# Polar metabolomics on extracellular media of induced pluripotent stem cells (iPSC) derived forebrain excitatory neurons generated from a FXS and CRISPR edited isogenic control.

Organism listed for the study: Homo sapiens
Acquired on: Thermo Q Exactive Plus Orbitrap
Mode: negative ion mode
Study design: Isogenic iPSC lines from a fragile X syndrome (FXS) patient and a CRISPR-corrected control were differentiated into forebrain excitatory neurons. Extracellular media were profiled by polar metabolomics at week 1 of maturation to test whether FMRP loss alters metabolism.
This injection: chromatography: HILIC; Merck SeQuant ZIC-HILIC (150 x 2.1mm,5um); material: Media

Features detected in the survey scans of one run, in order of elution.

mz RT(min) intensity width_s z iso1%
244.120 7.54 3.5e4 6 - -
230.801 7.54 3.4e4 7 - -
311.045 7.54 3.3e4 10 - -
251.107 7.55 1.8e5 10 1 12
436.111 7.55 1.7e5 10 1 15
494.070 7.55 3.4e4 12 - -
353.056 7.55 3.2e4 12 - -
295.097 7.57 2.8e5 12 1 13
122.975 7.57 2.8e5 39 - -
328.169 7.57 2.6e5 13 - -
209.934 7.57 1.8e5 16 - -
154.868 7.57 1.8e5 23 - -
196.063 7.57 1.3e5 6 - -
120.019 7.57 1.2e5 27 - -
155.035 7.57 1.2e5 6 - -
140.046 7.57 1.2e5 14 - -
243.100 7.57 1.1e5 9 - -
262.996 7.57 1.0e5 8 - -
314.086 7.57 1.0e5 10 - -
132.019 7.57 9.7e4 6 - -
151.062 7.57 8.6e4 13 - -
311.912 7.57 8.0e4 14 - -
170.046 7.57 7.4e4 34 - -
185.046 7.57 7.3e4 29 - -
177.859 7.57 7.3e4 19 - -
182.046 7.57 7.2e4 32 - -
127.050 7.57 6.6e4 11 - -
149.054 7.57 6.4e4 17 - -
244.094 7.57 6.2e4 19 - -
215.093 7.57 6.1e4 33 - -
215.056 7.57 6.1e4 6 - -
201.089 7.57 5.8e4 40 - -
126.902 7.57 5.8e4 20 - -
104.024 7.57 5.5e4 9 - -
126.030 7.57 5.3e4 9 - -
212.928 7.57 5.1e4 10 - -
149.035 7.57 5.0e4 32 - -
236.105 7.57 4.7e4 14 - -
207.088 7.57 4.6e4 13 - -
155.045 7.57 4.5e4 9 - -
227.069 7.57 4.5e4 10 - -
239.004 7.57 4.4e4 6 - -
234.100 7.57 4.4e4 6 - -
178.072 7.57 4.1e4 7 - -
316.115 7.57 3.6e4 7 - -
458.078 7.57 2.5e5 7 1 16
330.919 7.57 2.3e5 13 - -
372.045 7.57 3.7e4 9 - -
312.909 7.59 2.7e5 13 1 29
138.874 7.59 2.6e5 14 - -
215.067 7.59 2.5e5 45 - -
258.921 7.59 2.3e5 10 - -
212.093 7.59 2.1e5 14 - -
416.126 7.59 1.5e5 9 - -
332.916 7.59 1.1e5 11 1 11
211.931 7.59 8.2e4 14 - -
103.002 7.59 8.1e4 10 - -
200.806 7.59 7.5e4 16 - -
289.070 7.59 7.4e4 10 - -
178.858 7.59 7.2e4 19 - -
197.957 7.59 6.8e4 13 - -
257.925 7.59 5.8e4 13 - -
372.030 7.59 3.5e4 7 - -
234.802 7.59 3.3e4 6 - -
377.086 7.60 2.2e5 19 1 17
258.110 7.60 2.0e5 11 1 10
276.932 7.60 1.3e5 14 - -
248.114 7.60 1.1e5 11 1 13
336.899 7.60 8.9e4 11 1 30
482.126 7.60 8.2e4 10 1 26
252.942 7.60 6.7e4 13 - -
474.072 7.60 5.3e4 10 1 30
175.024 7.62 2.4e5 13 - -
168.831 7.62 2.4e5 14 - -
136.876 7.62 2.2e5 16 - -
274.094 7.62 2.2e5 11 1 20
188.092 7.62 2.1e5 13 - -
134.864 7.62 1.9e5 33 - -
234.921 7.62 1.3e5 14 - -
155.910 7.62 1.1e5 16 - -
157.907 7.62 8.2e4 14 - -
135.944 7.62 8.1e4 47 - -
406.903 7.62 8.0e4 13 - -
140.871 7.62 7.8e4 11 - -
110.925 7.62 7.4e4 14 - -
174.860 7.62 6.6e4 19 - -
198.808 7.62 6.4e4 14 - -
289.909 7.62 6.2e4 11 - -
278.104 7.62 6.1e4 9 - -
328.081 7.62 5.5e4 10 - -
146.863 7.62 5.0e4 7 - -
144.044 7.62 4.6e4 6 - -
96.976 7.62 4.3e4 10 - -
360.142 7.62 3.4e4 11 - -
288.120 7.62 3.3e4 11 - -
350.050 7.62 5.3e4 10 - -
404.148 7.62 4.6e4 10 1 19
352.047 7.62 4.1e4 7 - -
326.092 7.62 3.5e4 10 - -
198.954 7.64 2.7e5 14 - -
